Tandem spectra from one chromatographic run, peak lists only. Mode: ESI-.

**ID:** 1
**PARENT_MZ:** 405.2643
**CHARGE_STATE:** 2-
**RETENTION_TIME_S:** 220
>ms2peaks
405.266 -- 100.0
300.375 -- 1.5
123.080 -- 1.0
210.356 -- 0.5

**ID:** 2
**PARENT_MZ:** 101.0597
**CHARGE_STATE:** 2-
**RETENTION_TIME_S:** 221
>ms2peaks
101.060 -- 100.0
56.994 -- 2.6
60.992 -- 0.8
105.833 -- 0.6
83.007 -- 0.6
91.342 -- 0.6
83.233 -- 0.6
67.794 -- 0.5
86.365 -- 0.5
75.963 -- 0.5

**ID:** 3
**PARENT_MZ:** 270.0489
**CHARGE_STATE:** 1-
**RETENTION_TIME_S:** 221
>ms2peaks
270.049 -- 100.0
134.032 -- 2.5
133.029 -- 2.5
63.023 -- 1.9
65.002 -- 1.5
64.026 -- 1.2
135.044 -- 1.0
181.061 -- 1.0
160.048 -- 0.9
132.020 -- 0.8
107.013 -- 0.7
136.047 -- 0.7
66.005 -- 0.7
92.021 -- 0.6
159.044 -- 0.6
91.017 -- 0.6
108.016 -- 0.6
118.037 -- 0.5

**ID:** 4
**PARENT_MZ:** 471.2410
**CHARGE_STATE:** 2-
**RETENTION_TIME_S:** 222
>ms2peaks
471.243 -- 100.0
96.959 -- 35.2
59.013 -- 6.1
131.034 -- 4.4
811.446 -- 3.3
101.024 -- 2.9
71.013 -- 2.9
85.029 -- 2.0
79.956 -- 1.3
99.008 -- 0.6
75.008 -- 0.6

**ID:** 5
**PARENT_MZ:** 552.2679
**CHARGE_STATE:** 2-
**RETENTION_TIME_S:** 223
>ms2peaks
552.269 -- 100.0
59.013 -- 19.2
131.034 -- 14.4
101.023 -- 12.3
71.013 -- 10.3
85.028 -- 9.6
221.067 -- 2.6
99.008 -- 2.4
73.028 -- 2.4
973.502 -- 2.0
83.013 -- 2.0
113.023 -- 1.7
75.008 -- 1.5
156.069 -- 1.4
161.045 -- 0.9
300.322 -- 0.9
55.018 -- 0.8
57.033 -- 0.7

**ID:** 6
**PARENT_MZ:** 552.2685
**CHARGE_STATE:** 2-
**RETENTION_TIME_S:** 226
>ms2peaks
552.269 -- 100.0
59.013 -- 17.7
131.034 -- 16.0
71.013 -- 12.5
101.023 -- 11.5
85.028 -- 9.7
73.028 -- 3.9
973.494 -- 3.5
209.363 -- 2.3
221.067 -- 2.2
155.947 -- 2.0
113.023 -- 1.9
76.684 -- 1.7
83.797 -- 1.6
184.243 -- 1.6
83.817 -- 1.6
133.699 -- 1.6
95.013 -- 1.6

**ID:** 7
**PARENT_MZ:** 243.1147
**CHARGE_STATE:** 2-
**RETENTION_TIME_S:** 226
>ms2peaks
243.115 -- 100.0
96.959 -- 18.8
79.956 -- 1.5
345.139 -- 0.9
389.269 -- 0.9
95.951 -- 0.8
178.987 -- 0.7

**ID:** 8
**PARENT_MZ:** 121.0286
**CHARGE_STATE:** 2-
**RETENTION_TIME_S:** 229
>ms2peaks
121.029 -- 100.0
92.026 -- 2.2
93.033 -- 2.1
108.020 -- 1.6
91.018 -- 0.6
83.246 -- 0.6
95.013 -- 0.6
83.277 -- 0.5

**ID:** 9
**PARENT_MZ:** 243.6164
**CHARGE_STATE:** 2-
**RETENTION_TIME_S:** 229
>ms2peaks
243.617 -- 100.0
96.959 -- 14.8
79.956 -- 2.4
178.987 -- 2.0

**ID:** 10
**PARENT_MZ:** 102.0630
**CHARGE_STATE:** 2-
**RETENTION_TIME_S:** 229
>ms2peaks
102.063 -- 100.0
96.227 -- 1.4
83.179 -- 1.4
76.082 -- 1.3
64.417 -- 1.3
79.611 -- 1.2
70.697 -- 1.2
86.831 -- 1.1
64.434 -- 1.1
83.253 -- 1.1
82.922 -- 1.1
83.120 -- 1.1
52.853 -- 1.0

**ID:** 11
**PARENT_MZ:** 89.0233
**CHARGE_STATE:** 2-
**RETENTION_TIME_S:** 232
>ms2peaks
89.023 -- 100.0
71.012 -- 2.1
107.884 -- 1.7
70.700 -- 1.7
77.947 -- 1.6
70.330 -- 1.6
101.225 -- 1.6
86.368 -- 1.5
70.626 -- 1.5
80.453 -- 1.4
83.915 -- 1.3
67.771 -- 1.3
66.310 -- 1.2
73.417 -- 1.2
70.622 -- 1.2

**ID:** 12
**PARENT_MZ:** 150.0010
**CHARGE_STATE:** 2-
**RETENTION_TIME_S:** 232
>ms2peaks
150.001 -- 100.0
122.006 -- 0.6

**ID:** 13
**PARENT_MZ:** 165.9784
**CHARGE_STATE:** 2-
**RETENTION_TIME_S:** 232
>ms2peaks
165.979 -- 100.0
134.006 -- 20.3
57.975 -- 10.7
79.956 -- 5.5
102.034 -- 1.9
63.943 -- 0.9

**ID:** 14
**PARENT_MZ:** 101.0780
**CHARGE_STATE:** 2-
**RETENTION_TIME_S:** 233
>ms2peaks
76.667 -- 100.0
76.858 -- 93.0
92.133 -- 88.5
73.567 -- 87.1
73.562 -- 86.5
83.939 -- 84.4
73.444 -- 83.4
83.870 -- 81.9
80.174 -- 80.5
54.125 -- 78.5

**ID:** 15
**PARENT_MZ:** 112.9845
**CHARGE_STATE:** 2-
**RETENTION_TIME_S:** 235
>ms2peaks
68.995 -- 100.0
112.985 -- 5.4

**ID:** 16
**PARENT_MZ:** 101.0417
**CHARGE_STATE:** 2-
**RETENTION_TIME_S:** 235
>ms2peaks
58.940 -- 100.0
77.948 -- 94.2
84.001 -- 94.0

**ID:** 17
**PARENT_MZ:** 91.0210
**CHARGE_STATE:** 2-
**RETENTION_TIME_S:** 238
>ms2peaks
74.990 -- 100.0
93.000 -- 68.9
91.021 -- 16.6
59.966 -- 12.2
75.961 -- 5.3
59.012 -- 1.1

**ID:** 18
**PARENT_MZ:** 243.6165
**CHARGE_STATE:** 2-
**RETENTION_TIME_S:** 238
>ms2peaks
243.617 -- 100.0
96.959 -- 14.9
79.956 -- 2.1
178.986 -- 1.4
300.328 -- 1.2
210.470 -- 0.6

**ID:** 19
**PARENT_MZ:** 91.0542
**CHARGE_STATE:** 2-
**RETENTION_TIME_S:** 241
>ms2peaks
74.990 -- 100.0
93.000 -- 70.6
59.966 -- 12.1
75.961 -- 4.5
59.013 -- 1.6

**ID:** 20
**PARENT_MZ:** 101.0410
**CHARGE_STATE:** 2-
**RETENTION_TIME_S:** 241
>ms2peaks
101.060 -- 100.0

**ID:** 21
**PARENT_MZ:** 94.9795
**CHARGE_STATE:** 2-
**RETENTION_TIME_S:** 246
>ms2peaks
76.969 -- 100.0
94.980 -- 46.0
58.933 -- 1.1

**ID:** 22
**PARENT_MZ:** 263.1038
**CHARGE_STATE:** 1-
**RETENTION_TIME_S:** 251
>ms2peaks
145.061 -- 100.0
263.103 -- 22.9
127.051 -- 9.9
84.044 -- 2.0
74.023 -- 1.9
128.034 -- 1.8
109.040 -- 1.4

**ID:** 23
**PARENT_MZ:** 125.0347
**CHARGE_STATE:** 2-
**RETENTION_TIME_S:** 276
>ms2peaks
125.035 -- 100.0
76.780 -- 7.3
133.797 -- 6.4
107.885 -- 5.9
83.741 -- 5.8
92.105 -- 5.4
91.969 -- 5.4
83.801 -- 5.3
67.665 -- 5.1
77.946 -- 5.0
117.969 -- 4.8
67.571 -- 4.7
62.121 -- 4.6
87.716 -- 4.5
120.211 -- 4.4
133.808 -- 4.3
139.860 -- 4.1

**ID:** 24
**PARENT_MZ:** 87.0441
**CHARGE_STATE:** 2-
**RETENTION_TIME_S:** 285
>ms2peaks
87.044 -- 100.0
96.227 -- 2.4
83.665 -- 2.0
83.660 -- 1.9
76.517 -- 1.8
76.541 -- 1.8
83.627 -- 1.8
79.984 -- 1.8
83.541 -- 1.8
76.546 -- 1.6
70.294 -- 1.6
77.944 -- 1.5
70.252 -- 1.4
101.481 -- 1.3
73.193 -- 1.3
73.219 -- 1.2

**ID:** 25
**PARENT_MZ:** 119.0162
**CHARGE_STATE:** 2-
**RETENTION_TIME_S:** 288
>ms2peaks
86.363 -- 100.0
54.128 -- 91.5
87.018 -- 91.2
82.948 -- 90.4
138.568 -- 87.8
95.957 -- 83.5
121.787 -- 80.5
133.938 -- 79.3
107.879 -- 78.7
139.838 -- 75.6
83.847 -- 73.6
96.226 -- 73.3
54.111 -- 70.2
77.051 -- 68.4
73.279 -- 62.9

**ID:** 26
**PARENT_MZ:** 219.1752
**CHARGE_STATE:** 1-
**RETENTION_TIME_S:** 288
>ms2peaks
219.175 -- 100.0
155.866 -- 1.0
133.065 -- 0.7
91.886 -- 0.6
107.882 -- 0.6
184.155 -- 0.5
79.975 -- 0.5

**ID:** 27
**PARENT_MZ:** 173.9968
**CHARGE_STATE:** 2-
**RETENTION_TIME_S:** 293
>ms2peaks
79.956 -- 100.0
268.038 -- 67.2
173.997 -- 35.5
134.018 -- 6.5
267.030 -- 5.1
239.035 -- 4.8
269.041 -- 4.6
211.040 -- 4.0
132.021 -- 3.5
130.033 -- 3.0
195.044 -- 1.3
167.050 -- 1.1
223.039 -- 1.1

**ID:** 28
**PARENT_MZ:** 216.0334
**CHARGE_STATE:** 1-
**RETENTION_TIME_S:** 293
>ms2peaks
216.034 -- 100.0
201.010 -- 60.4
80.964 -- 29.8
79.956 -- 24.3
200.002 -- 2.6
155.885 -- 1.2
80.085 -- 0.9
136.040 -- 0.9
107.886 -- 0.7
59.927 -- 0.7
195.180 -- 0.6
58.936 -- 0.6

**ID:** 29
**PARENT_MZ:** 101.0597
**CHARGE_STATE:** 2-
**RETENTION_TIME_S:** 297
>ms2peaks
101.060 -- 100.0
56.995 -- 6.7
60.992 -- 3.2
54.128 -- 0.7
54.131 -- 0.7
69.223 -- 0.6

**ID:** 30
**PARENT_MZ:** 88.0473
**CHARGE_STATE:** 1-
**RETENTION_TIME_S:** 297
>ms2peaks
88.048 -- 100.0
77.950 -- 1.1
58.941 -- 0.7
75.961 -- 0.6

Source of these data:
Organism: Homo sapiens
MS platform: Thermo Q Exactive HF hybrid Orbitrap
Sample: time: infancy; clinical group: not peanut allergic (tolerant); material: feces; chromatography: HILIC; SeQuant ZIC-pHILIC (150 x 2.1 mm,5um); allergic infant: Tolerant infant
Dataset: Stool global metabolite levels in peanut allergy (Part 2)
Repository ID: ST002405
